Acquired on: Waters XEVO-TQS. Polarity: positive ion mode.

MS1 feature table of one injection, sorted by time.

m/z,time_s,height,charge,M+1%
304.804,599,2.8e6,-,-
303.908,599,2.7e6,-,-
301.924,599,2.7e6,-,-
431.855,599,2.3e6,-,-
280.546,599,2.2e6,-,-
421.486,599,2.0e6,-,-
247.136,599,1.9e6,-,-
493.171,599,1.9e6,-,-
314.853,599,1.6e6,-,-
274.786,602,3.5e6,-,-
301.796,602,2.6e6,-,-
430.510,602,2.5e6,-,-
402.988,602,2.1e6,-,-
431.535,602,1.7e6,-,-
238.559,602,1.7e6,-,-
276.706,606,3.0e6,-,-
239.135,606,2.7e6,-,-
500.532,606,2.5e6,-,-
275.106,606,2.3e6,-,-
288.163,606,2.1e6,-,-
264.993,609,3.3e6,-,-
445.744,609,3.2e6,-,-
430.831,609,2.5e6,-,-
329.702,609,2.5e6,-,-
374.442,609,2.4e6,-,-
350.056,609,2.3e6,-,-
302.052,609,2.2e6,-,-
598.780,609,1.8e6,-,-
457.201,612,3.9e6,-,-
501.236,612,2.9e6,-,-
337.255,612,2.8e6,-,-
261.025,615,4.4e6,-,-
571.834,615,3.1e6,-,-
238.751,615,3.0e6,-,-
238.687,615,2.6e6,-,-
287.651,615,2.5e6,-,-
278.946,615,2.3e6,-,-
598.844,615,2.1e6,-,-
571.962,615,2.1e6,-,-
287.779,618,2.6e6,-,-
429.422,618,2.6e6,-,-
275.170,618,2.5e6,-,-
287.587,618,2.4e6,-,-
360.233,618,2.3e6,-,-
229.150,618,2.2e6,-,-
330.854,618,2.2e6,-,-
304.676,618,2.0e6,-,-
430.574,618,2.0e6,-,-
431.727,618,1.8e6,-,-
407.725,621,3.2e6,-,-
401.772,621,3.1e6,-,-
359.913,621,3.0e6,-,-
260.641,621,2.8e6,-,-
432.111,621,2.5e6,-,-
120.022,625,3.4e6,-,-
332.071,625,2.3e6,-,-
274.658,625,2.1e6,-,-
375.274,625,1.9e6,-,-
262.497,625,1.7e6,-,-
599.164,625,1.7e6,-,-
286.947,625,1.7e6,-,-
229.086,628,3.2e6,-,-
431.855,628,2.8e6,-,-
386.795,628,2.1e6,-,-
349.992,628,2.0e6,-,-
331.879,628,2.0e6,-,-
330.150,631,2.1e6,-,-
119.574,631,1.9e6,-,-
231.903,634,4.7e6,-,-
262.561,634,3.1e6,-,-
281.122,634,2.4e6,-,-
280.930,634,2.3e6,-,-
281.058,634,2.2e6,-,-
456.689,634,2.2e6,-,-
430.894,634,1.7e6,-,-
349.928,637,2.1e6,-,-
349.736,637,2.1e6,-,-
331.047,637,1.9e6,-,-
465.841,637,1.7e6,-,-
465.905,640,2.5e6,-,-
312.293,640,2.2e6,-,-
312.229,640,2.0e6,-,-
401.580,640,2.0e6,-,-
465.777,644,2.5e6,-,-
288.547,644,2.4e6,-,-
287.075,644,2.3e6,-,-
528.118,644,2.3e6,-,-
421.486,644,2.2e6,-,-
402.028,644,2.1e6,-,-
302.884,644,1.6e6,-,-
385.515,647,2.9e6,-,-
527.670,647,2.3e6,-,-
301.860,647,2.3e6,-,-
329.638,647,2.0e6,-,-
572.090,647,2.0e6,-,-
402.668,647,2.0e6,-,-
386.347,647,1.8e6,-,-
472.754,650,2.4e6,-,-
500.596,653,3.6e6,-,-
445.616,653,3.2e6,-,-
797.452,653,3.1e6,-,-
359.529,653,2.8e6,-,-
401.964,653,2.6e6,-,-
386.283,653,2.4e6,-,-
445.808,653,2.1e6,-,-
333.479,653,2.0e6,-,-
431.727,653,1.9e6,-,-
385.451,653,1.9e6,-,-
336.615,653,1.9e6,-,-
264.865,653,1.8e6,-,-
265.057,656,2.2e6,-,-
304.868,656,2.1e6,-,-
430.382,656,1.9e6,-,-
277.986,656,1.8e6,-,-
527.734,656,1.7e6,-,-
231.775,659,3.4e6,-,-
446.000,659,2.6e6,-,-
261.153,659,2.5e6,-,-
408.301,659,2.0e6,-,-
422.894,659,1.8e6,-,-
431.663,659,1.7e6,-,-
303.012,663,2.6e6,-,-
466.097,663,2.5e6,-,-
261.217,663,2.3e6,-,-
445.744,663,2.1e6,-,-
466.033,663,1.9e6,-,-
351.016,663,1.8e6,-,-
315.813,663,1.7e6,-,-
359.977,666,3.2e6,-,-
239.135,666,2.8e6,-,-
329.830,666,2.4e6,-,-
330.086,666,2.3e6,-,-
803.404,666,2.3e6,-,-
401.644,666,2.1e6,-,-
278.818,666,1.8e6,-,-
528.246,669,4.8e6,-,-
465.969,669,3.1e6,-,-
422.382,669,2.9e6,-,-
431.983,669,2.6e6,-,-
265.121,669,2.0e6,-,-
290.659,669,1.9e6,-,-
431.791,669,1.5e6,-,-
492.915,672,2.5e6,-,-
286.947,672,2.2e6,-,-
331.815,672,1.9e6,-,-
264.673,672,1.8e6,-,-
395.372,675,3.0e6,-,-
287.715,675,2.5e6,-,-
492.979,675,2.2e6,-,-
429.422,675,1.9e6,-,-
493.235,675,1.8e6,-,-
350.184,675,1.8e6,-,-
401.708,675,1.7e6,-,-
421.486,678,2.7e6,-,-
312.293,678,2.4e6,-,-
472.946,678,2.3e6,-,-
493.043,678,2.3e6,-,-
492.787,678,2.2e6,-,-
262.497,678,2.0e6,-,-
329.702,678,2.0e6,-,-
331.751,678,2.0e6,-,-
303.140,678,1.9e6,-,-
302.628,678,1.9e6,-,-
332.007,678,1.9e6,-,-
375.274,678,1.8e6,-,-
331.943,678,1.8e6,-,-
432.175,678,1.7e6,-,-
501.108,682,3.3e6,-,-
260.833,682,3.2e6,-,-
493.107,682,2.5e6,-,-
465.905,682,2.2e6,-,-
119.638,682,2.2e6,-,-
430.766,682,1.9e6,-,-
311.589,682,1.7e6,-,-
304.036,682,1.6e6,-,-
302.820,682,1.6e6,-,-
311.973,685,4.4e6,-,-
289.251,685,3.2e6,-,-
239.007,685,2.8e6,-,-
274.594,685,2.7e6,-,-
232.287,685,2.6e6,-,-
446.192,685,2.4e6,-,-
304.676,685,2.3e6,-,-
260.641,685,2.1e6,-,-
279.074,685,2.1e6,-,-
302.948,685,2.0e6,-,-
302.692,685,1.9e6,-,-
246.688,685,1.9e6,-,-
430.958,685,1.7e6,-,-
361.001,685,1.7e6,-,-
344.872,685,1.7e6,-,-
330.919,685,1.6e6,-,-
280.866,688,3.0e6,-,-
360.169,688,2.9e6,-,-
274.658,688,2.4e6,-,-
278.882,688,1.9e6,-,-
528.182,691,3.4e6,-,-
260.961,691,3.2e6,-,-
401.836,691,2.3e6,-,-
527.606,691,2.3e6,-,-
